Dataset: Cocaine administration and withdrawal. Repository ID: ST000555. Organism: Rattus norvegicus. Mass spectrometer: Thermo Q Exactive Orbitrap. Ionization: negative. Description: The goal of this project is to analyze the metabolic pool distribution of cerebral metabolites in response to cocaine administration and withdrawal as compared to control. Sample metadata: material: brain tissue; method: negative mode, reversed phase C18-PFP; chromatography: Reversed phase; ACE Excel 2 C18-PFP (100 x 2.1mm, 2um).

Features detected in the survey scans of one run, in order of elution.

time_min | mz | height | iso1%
3.14 | 225.1 | 1.0e4 | -
3.14 | 994.7 | 9.7e3 | 70
3.14 | 362.1 | 7.6e3 | -
3.14 | 863.6 | 5.8e3 | -
3.15 | 619.4 | 2.8e4 | 42
3.15 | 751.1 | 1.4e4 | -
3.15 | 792.8 | 1.3e4 | -
3.15 | 301.3 | 7.2e3 | -
3.15 | 959.6 | 7.1e3 | -
3.15 | 165.1 | 7.0e3 | -
3.16 | 858.4 | 1.5e4 | 40
3.16 | 326.0 | 1.4e4 | -
3.16 | 328.0 | 1.2e4 | -
3.16 | 527.0 | 1.1e4 | -
3.16 | 847.1 | 8.2e3 | -
3.16 | 550.3 | 6.7e3 | -
3.16 | 585.3 | 6.1e3 | -
3.16 | 310.1 | 6.0e3 | -
3.16 | 618.7 | 5.8e3 | -
3.16 | 717.5 | 5.7e3 | -
3.16 | 778.9 | 5.7e3 | -
3.17 | 354.2 | 1.2e4 | 27
3.19 | 605.1 | 7.9e3 | 49
3.19 | 936.6 | 5.8e3 | -
3.20 | 431.3 | 1.2e4 | 24
3.20 | 223.2 | 7.1e3 | -
3.20 | 871.2 | 6.1e3 | -
3.20 | 767.4 | 6.0e3 | -
3.21 | 983.4 | 6.5e3 | -
3.21 | 739.8 | 5.8e3 | -
3.21 | 740.3 | 8.7e3 | -
3.22 | 946.5 | 1.6e4 | 54
3.22 | 974.3 | 7.5e3 | -
3.23 | 946.4 | 1.9e4 | 45
3.23 | 826.7 | 7.4e3 | 51
3.23 | 767.1 | 6.0e3 | 41
3.23 | 321.2 | 5.9e3 | -
3.24 | 488.2 | 1.3e4 | 28
3.24 | 158.1 | 7.8e3 | -
3.24 | 285.2 | 7.6e3 | -
3.24 | 867.8 | 7.4e3 | 52
3.24 | 961.5 | 6.6e3 | -
3.24 | 962.2 | 6.5e3 | -
3.25 | 376.1 | 7.1e3 | -
3.25 | 742.2 | 6.4e3 | -
3.26 | 980.2 | 9.9e3 | -
3.26 | 319.9 | 7.5e3 | -
3.27 | 409.3 | 1.2e4 | 35
3.27 | 391.2 | 8.4e3 | -
3.27 | 812.1 | 7.2e3 | 33
3.28 | 800.9 | 1.3e4 | -
3.28 | 801.6 | 1.1e4 | -
3.28 | 675.1 | 1.1e4 | 37
3.28 | 359.2 | 7.7e3 | -
3.28 | 941.3 | 6.0e3 | -
3.30 | 341.1 | 8.6e3 | -
3.30 | 390.2 | 6.7e3 | -
3.30 | 982.9 | 6.6e3 | -
3.31 | 197.0 | 1.2e4 | -
3.31 | 322.2 | 7.2e3 | -
3.33 | 243.2 | 1.4e4 | -
3.33 | 476.3 | 1.3e4 | 44
3.33 | 780.3 | 1.1e4 | 41
3.36 | 943.3 | 8.5e3 | -
3.36 | 861.8 | 6.1e3 | -
3.36 | 719.1 | 5.9e3 | -
3.36 | 405.3 | 6.4e3 | -
3.37 | 350.1 | 2.1e4 | 23
3.37 | 304.1 | 1.7e4 | 21
3.37 | 893.3 | 1.1e4 | 28
3.37 | 850.6 | 1.0e4 | 61
3.37 | 868.3 | 9.3e3 | -
3.37 | 493.4 | 6.4e3 | -
3.37 | 314.2 | 6.2e3 | -
3.38 | 409.3 | 5.7e3 | -
3.39 | 431.4 | 2.0e4 | 32
3.39 | 796.8 | 1.3e4 | 22
3.39 | 213.0 | 1.1e4 | -
3.40 | 431.2 | 2.2e4 | 29
3.40 | 460.3 | 2.0e4 | 30
3.40 | 292.2 | 1.1e4 | -
3.40 | 597.4 | 7.4e3 | -
3.40 | 720.7 | 1.3e4 | -
3.40 | 322.2 | 1.3e4 | -
3.40 | 942.5 | 5.9e3 | -
3.41 | 605.1 | 1.8e4 | 23
3.41 | 932.4 | 1.0e4 | -
3.41 | 488.3 | 9.3e3 | -
3.41 | 931.4 | 8.7e3 | -
3.41 | 899.7 | 8.2e3 | -
3.41 | 930.5 | 7.1e3 | -
3.42 | 833.7 | 6.7e3 | -
3.42 | 825.9 | 6.2e3 | -
3.42 | 633.4 | 6.0e3 | -
3.43 | 815.2 | 8.6e3 | -
3.44 | 783.3 | 2.0e4 | 25
3.44 | 753.1 | 1.4e4 | 50
3.44 | 752.2 | 9.3e3 | -
3.44 | 935.3 | 2.9e4 | 80
3.44 | 281.2 | 1.2e4 | 30
3.44 | 324.2 | 1.0e4 | 37
3.44 | 774.2 | 7.4e3 | 60
3.44 | 907.9 | 7.4e3 | -
3.44 | 393.2 | 5.7e3 | -
3.45 | 996.3 | 1.1e4 | -
3.45 | 957.2 | 9.0e3 | -
3.45 | 867.6 | 8.8e3 | -
3.45 | 963.1 | 8.1e3 | -
3.45 | 966.7 | 7.3e3 | -
3.45 | 818.4 | 6.2e3 | -
3.45 | 819.2 | 6.1e3 | -
3.45 | 794.9 | 5.8e3 | -
3.46 | 634.5 | 3.0e4 | -
3.46 | 925.6 | 1.9e4 | 52
3.46 | 994.1 | 1.9e4 | -
3.46 | 867.2 | 1.6e4 | -
3.46 | 947.5 | 1.4e4 | 54
3.46 | 990.0 | 1.0e4 | 44
3.46 | 908.7 | 9.7e3 | -
3.46 | 995.5 | 8.8e3 | -
3.46 | 967.7 | 8.8e3 | 55
3.46 | 967.2 | 7.7e3 | -
3.46 | 861.8 | 7.4e3 | 47
3.46 | 924.6 | 7.2e3 | -
3.46 | 884.4 | 7.0e3 | -
3.46 | 979.4 | 6.9e3 | -
3.46 | 986.7 | 6.0e3 | -
3.46 | 809.7 | 6.0e3 | -
3.47 | 937.2 | 2.6e4 | 30
3.47 | 596.4 | 2.4e4 | -
3.47 | 597.0 | 1.8e4 | 20
3.47 | 978.8 | 1.5e4 | 55
3.47 | 906.4 | 1.1e4 | -
3.47 | 906.0 | 1.1e4 | 53
3.47 | 861.4 | 8.8e3 | -
3.47 | 994.7 | 7.4e3 | -
3.48 | 825.0 | 1.1e4 | -
3.48 | 872.9 | 7.0e3 | -
3.48 | 791.9 | 1.2e4 | -
3.48 | 386.3 | 1.1e4 | 33
3.49 | 894.0 | 9.3e3 | -
3.49 | 759.4 | 6.8e3 | -
3.49 | 956.4 | 6.6e3 | -
3.49 | 350.2 | 6.6e3 | -
3.51 | 801.7 | 2.3e4 | 31
3.51 | 727.3 | 8.5e3 | 43
3.51 | 390.4 | 6.4e3 | -
3.51 | 334.3 | 6.1e3 | -
3.52 | 328.3 | 6.4e3 | -
3.53 | 238.9 | 1.2e4 | 19
3.53 | 195.1 | 9.0e3 | -
3.53 | 873.4 | 8.1e3 | -
3.53 | 578.5 | 2.6e4 | -
3.53 | 872.6 | 6.6e3 | -
3.54 | 708.6 | 1.9e4 | 24
3.54 | 619.1 | 1.8e4 | 15
3.54 | 375.1 | 1.4e4 | -
3.54 | 679.5 | 7.2e3 | -
3.54 | 922.3 | 7.1e3 | -
3.54 | 415.2 | 6.3e3 | 40
3.54 | 849.9 | 5.9e3 | -
3.55 | 377.1 | 1.4e4 | -
3.55 | 923.0 | 6.7e3 | -
3.56 | 774.6 | 1.5e4 | -
3.56 | 360.0 | 8.6e3 | -
3.57 | 344.2 | 7.0e3 | -
3.58 | 997.6 | 2.5e4 | 26
3.58 | 598.3 | 2.1e4 | -
3.59 | 892.0 | 6.4e3 | -
3.59 | 903.1 | 6.4e3 | -
3.60 | 798.8 | 3.5e4 | 9
3.60 | 639.0 | 2.6e4 | -
3.60 | 414.2 | 1.0e4 | -
3.62 | 457.2 | 1.3e4 | 29
3.62 | 908.9 | 8.4e3 | 56
3.62 | 858.0 | 8.2e3 | -
3.62 | 489.4 | 7.6e3 | 50
3.62 | 974.4 | 6.5e3 | -
3.62 | 527.1 | 2.7e4 | 26
3.62 | 487.3 | 1.9e4 | 35
3.62 | 473.4 | 9.0e3 | 45
3.62 | 885.7 | 6.7e3 | 46
3.63 | 865.3 | 1.2e4 | 29
3.63 | 806.0 | 9.3e3 | 35
3.64 | 995.3 | 5.8e3 | -
3.65 | 816.6 | 1.5e4 | 19
3.65 | 428.3 | 1.1e4 | 38
3.65 | 805.6 | 1.1e4 | 37
3.65 | 568.7 | 6.5e3 | -
3.66 | 758.3 | 6.2e3 | -
3.66 | 410.3 | 3.0e4 | 33
3.66 | 243.2 | 1.1e4 | 26
3.66 | 336.2 | 7.3e3 | -
3.67 | 857.0 | 1.3e4 | -
3.67 | 937.9 | 7.2e3 | -
3.67 | 987.2 | 5.8e3 | -
3.68 | 898.7 | 1.5e4 | 31
3.68 | 926.8 | 1.3e4 | 46
3.68 | 903.5 | 1.3e4 | 58
3.69 | 915.8 | 3.8e4 | 35
3.69 | 986.7 | 8.2e3 | -
3.70 | 933.8 | 3.7e4 | 58
3.70 | 405.3 | 1.8e4 | 27
3.70 | 944.8 | 1.4e4 | 53
3.70 | 830.9 | 9.7e3 | -
3.71 | 143.1 | 2.0e4 | -
3.71 | 486.3 | 7.7e3 | -
3.71 | 961.3 | 5.8e3 | 55
3.71 | 694.4 | 1.9e4 | -
3.71 | 969.2 | 1.4e4 | -
3.71 | 727.4 | 1.1e4 | -
3.71 | 581.3 | 1.0e4 | -
3.71 | 430.4 | 7.3e3 | -
3.72 | 726.7 | 2.7e4 | -
3.72 | 881.4 | 1.4e4 | -
3.73 | 882.0 | 1.2e4 | -
3.73 | 777.5 | 9.9e3 | -
3.73 | 358.1 | 7.1e3 | -
3.73 | 374.3 | 5.7e3 | -
3.74 | 879.3 | 1.4e4 | 32
3.75 | 806.3 | 2.0e4 | -
3.75 | 362.1 | 6.5e3 | -
3.75 | 463.3 | 6.2e3 | -
3.75 | 905.3 | 1.2e4 | 32
3.75 | 283.3 | 8.5e3 | -
3.75 | 589.3 | 6.2e3 | -
3.76 | 998.3 | 2.7e4 | -
3.76 | 755.3 | 2.2e4 | -
3.76 | 997.6 | 2.0e4 | 51
3.76 | 751.5 | 1.8e4 | 17
3.77 | 241.1 | 2.2e4 | 24
3.78 | 902.2 | 6.3e3 | -
3.78 | 601.0 | 6.0e3 | -
3.78 | 230.1 | 5.7e3 | -
3.79 | 802.4 | 1.4e4 | -
3.79 | 820.6 | 9.5e3 | 54
3.79 | 872.2 | 9.1e3 | -
3.79 | 872.9 | 9.0e3 | -
3.79 | 850.7 | 7.5e3 | -
3.80 | 830.8 | 2.5e4 | -
3.80 | 973.8 | 9.1e3 | 40
3.80 | 330.2 | 7.1e3 | -
3.80 | 397.2 | 6.3e3 | 42
3.80 | 780.1 | 2.3e4 | 11
3.80 | 624.0 | 5.9e3 | -
3.81 | 969.3 | 3.7e4 | 38
3.81 | 820.0 | 1.7e4 | -
3.81 | 980.2 | 9.8e3 | 81
3.81 | 970.1 | 8.4e3 | 58
3.82 | 614.8 | 3.1e4 | -
3.83 | 439.3 | 6.0e3 | -
3.84 | 665.9 | 2.8e4 | -
3.84 | 936.0 | 7.7e3 | 37
3.84 | 532.3 | 7.1e3 | 51
3.85 | 887.8 | 1.7e4 | -
3.85 | 871.7 | 7.8e3 | 34
3.85 | 281.2 | 1.6e4 | -
3.86 | 998.6 | 1.3e4 | 50
3.86 | 999.5 | 1.1e4 | -
3.86 | 249.1 | 7.1e3 | -
3.86 | 494.2 | 6.7e3 | 39
3.86 | 923.4 | 5.8e3 | -
3.87 | 998.9 | 1.8e4 | 35
3.87 | 312.2 | 8.6e3 | -
3.88 | 609.9 | 2.4e4 | -
3.88 | 762.4 | 1.7e4 | 41
3.88 | 570.3 | 8.9e3 | 52
3.88 | 317.2 | 8.3e3 | 36
3.88 | 364.3 | 7.9e3 | 36
3.88 | 745.0 | 7.8e3 | -
3.88 | 363.2 | 7.1e3 | -
3.89 | 346.1 | 1.8e4 | 28
3.89 | 813.3 | 8.0e3 | -
3.89 | 599.0 | 7.5e3 | -
3.89 | 477.4 | 3.0e4 | 29
3.89 | 228.9 | 8.0e3 | -
3.89 | 499.3 | 7.2e3 | 50
3.89 | 808.5 | 7.1e3 | -
3.89 | 430.3 | 6.9e3 | -
3.89 | 650.5 | 6.6e3 | -
3.89 | 983.6 | 6.4e3 | -
3.90 | 513.3 | 6.3e3 | -
3.91 | 795.8 | 1.3e4 | -
3.91 | 250.6 | 9.0e3 | -
3.91 | 885.5 | 8.3e3 | -
3.92 | 350.3 | 1.1e4 | -
3.92 | 863.9 | 7.8e3 | -
3.93 | 790.5 | 6.0e3 | 35
3.93 | 647.8 | 1.7e4 | 17
3.93 | 692.5 | 1.3e4 | 34
3.93 | 413.3 | 1.1e4 | -
3.93 | 863.6 | 9.8e3 | 30
3.93 | 586.3 | 8.3e3 | -
3.93 | 809.4 | 6.2e3 | -
3.94 | 483.2 | 1.1e4 | 34
3.94 | 228.2 | 6.9e3 | -
3.95 | 907.2 | 2.3e4 | -
3.95 | 853.0 | 1.2e4 | 11
3.95 | 852.3 | 8.0e3 | -
3.95 | 436.3 | 6.5e3 | -
3.95 | 544.0 | 6.5e3 | -
3.96 | 679.8 | 1.3e4 | -
3.96 | 787.2 | 9.0e3 | -
3.96 | 584.6 | 6.0e3 | 53
3.97 | 265.0 | 2.0e4 | 15
3.97 | 731.1 | 1.6e4 | -
3.97 | 991.7 | 1.4e4 | 56
3.97 | 834.3 | 1.4e4 | -
3.97 | 787.5 | 1.1e4 | -
3.98 | 974.8 | 7.9e3 | 60
3.98 | 629.8 | 7.6e3 | -
3.98 | 224.2 | 7.0e3 | -
3.98 | 242.2 | 1.7e4 | -
3.98 | 669.6 | 6.5e3 | 64
3.99 | 274.2 | 1.7e4 | 15
3.99 | 783.4 | 6.8e3 | 49
4.01 | 444.2 | 1.8e4 | 26
4.01 | 896.5 | 1.2e4 | -
4.01 | 298.2 | 9.9e3 | -
4.01 | 350.2 | 9.0e3 | -
4.02 | 862.8 | 2.2e4 | -
4.02 | 766.2 | 1.4e4 | -
4.03 | 930.6 | 2.5e4 | 46
4.03 | 697.7 | 1.5e4 | -
4.03 | 973.8 | 7.6e3 | -
4.04 | 883.5 | 1.9e4 | 59
4.04 | 574.5 | 9.3e3 | -
4.04 | 697.6 | 8.1e3 | -
4.04 | 282.2 | 7.1e3 | -
4.05 | 758.0 | 7.3e3 | -
4.06 | 332.1 | 2.4e4 | -
4.06 | 442.3 | 1.2e4 | 39
4.06 | 794.5 | 1.1e4 | 40
4.06 | 940.6 | 1.3e4 | 26
4.06 | 776.8 | 1.2e4 | -
4.06 | 635.5 | 6.6e3 | -
4.07 | 845.1 | 1.1e4 | -
4.07 | 253.1 | 8.7e3 | -
4.07 | 355.3 | 6.9e3 | -
4.08 | 410.2 | 1.2e4 | -
4.08 | 827.5 | 7.9e3 | 75
4.08 | 151.0 | 5.8e3 | -
4.09 | 155.2 | 2.0e4 | -
4.09 | 251.0 | 6.8e3 | -
4.10 | 271.2 | 1.9e4 | 22
4.10 | 984.6 | 7.5e3 | -
4.11 | 614.9 | 9.9e3 | -
4.11 | 984.1 | 7.3e3 | -
4.11 | 637.1 | 6.5e3 | -
4.11 | 531.3 | 3.0e4 | 41
4.11 | 321.2 | 1.1e4 | 23
4.11 | 593.1 | 6.9e3 | -
4.12 | 839.1 | 1.3e4 | -
4.13 | 274.2 | 4.0e4 | 15
4.13 | 141.1 | 1.6e4 | -
4.13 | 771.2 | 6.9e3 | 50
4.13 | 879.5 | 5.7e3 | 69
4.14 | 594.2 | 3.0e4 | -
4.14 | 296.5 | 2.4e4 | -
4.14 | 838.6 | 1.8e4 | 36
4.14 | 700.5 | 1.4e4 | 44
4.14 | 442.3 | 1.3e4 | 38
4.14 | 616.2 | 1.2e4 | 20
4.14 | 870.0 | 1.1e4 | -
4.14 | 305.3 | 8.5e3 | -
4.14 | 629.1 | 7.7e3 | -
4.14 | 544.4 | 6.5e3 | -
4.14 | 681.7 | 9.8e3 | -
4.14 | 197.1 | 7.7e3 | -
4.14 | 294.2 | 7.5e3 | -
4.14 | 906.6 | 7.4e3 | -
4.14 | 819.2 | 5.8e3 | -
4.15 | 949.7 | 1.1e4 | -
4.16 | 410.3 | 3.7e4 | 24
4.17 | 127.1 | 6.1e3 | -
4.18 | 466.3 | 1.5e4 | 33
4.18 | 196.2 | 9.3e3 | -
4.19 | 314.3 | 1.5e4 | 24
4.19 | 791.3 | 1.2e4 | -
4.19 | 528.4 | 6.0e3 | -
4.19 | 589.3 | 5.9e3 | -
4.21 | 471.4 | 3.3e4 | 31
4.21 | 437.2 | 1.4e4 | 32
4.21 | 493.4 | 9.3e3 | 39
4.21 | 539.3 | 6.4e3 | -
4.22 | 385.1 | 2.2e4 | 32
4.22 | 257.2 | 7.7e3 | -
4.22 | 235.2 | 6.2e3 | -
4.22 | 468.3 | 1.1e4 | 37
4.22 | 338.3 | 5.9e3 | -
4.23 | 307.3 | 1.1e4 | 31
4.23 | 596.4 | 5.8e3 | 48
4.24 | 297.2 | 8.1e3 | -
4.25 | 436.4 | 1.0e4 | -
4.25 | 206.8 | 8.5e3 | -
4.26 | 224.1 | 1.0e4 | -
4.26 | 395.3 | 2.1e4 | 26
4.26 | 602.6 | 1.2e4 | -
4.26 | 518.8 | 6.4e3 | -
4.26 | 417.2 | 6.4e3 | -
